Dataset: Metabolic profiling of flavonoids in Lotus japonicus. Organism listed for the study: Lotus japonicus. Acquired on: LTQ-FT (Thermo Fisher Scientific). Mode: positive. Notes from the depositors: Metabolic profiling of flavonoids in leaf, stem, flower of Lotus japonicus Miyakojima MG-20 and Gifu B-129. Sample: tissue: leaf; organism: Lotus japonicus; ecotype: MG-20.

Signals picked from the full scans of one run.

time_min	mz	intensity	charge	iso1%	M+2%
28.76	759.144	4.5e4	1	45	-
28.76	241.071	1.5e4	-	-	-
28.76	258.097	1.4e4	-	-	-
28.76	535.053	1.4e4	-	-	-
28.76	896.725	1.3e4	-	-	-
28.77	777.193	3.5e4	-	-	-
28.77	776.192	6.0e4	2	70	-
28.77	249.206	3.6e4	-	-	-
28.77	1275.292	2.7e4	1	47	-
28.77	389.601	2.7e4	-	-	-
28.77	379.108	2.0e4	2	45	-
28.77	252.406	1.9e4	-	-	-
28.77	1330.643	1.8e4	-	-	-
28.77	1164.815	1.7e4	-	-	-
28.79	845.234	7.8e4	1	50	-
28.79	378.035	6.5e4	-	-	-
28.79	433.113	4.3e4	-	-	-
28.79	518.118	2.7e4	-	-	-
28.79	796.178	2.6e4	-	-	-
28.79	1051.201	2.4e4	-	-	-
28.79	1154.297	2.4e4	2	96	-
28.79	271.188	2.0e4	-	-	-
28.79	1035.228	1.9e4	1	62	-
28.79	815.223	1.7e4	-	-	-
28.79	639.153	1.5e4	-	-	-
28.79	896.224	1.4e4	-	-	-
28.80	810.399	8.8e4	-	-	-
28.80	845.212	1.7e4	-	-	-
28.81	376.038	6.6e4	-	-	-
28.81	1330.788	2.3e4	-	-	-
28.81	1103.658	2.2e4	-	-	-
28.81	505.093	1.8e4	-	-	-
28.82	266.232	3.1e4	-	-	-
28.84	1297.065	2.5e4	-	-	-
28.84	1101.655	1.8e4	-	-	-
28.85	1296.064	1.7e4	-	-	-
28.85	562.333	1.5e4	-	-	-
28.86	1296.202	7.2e4	-	-	-
28.87	456.207	3.0e4	1	18	-
28.87	856.287	2.0e4	1	37	-
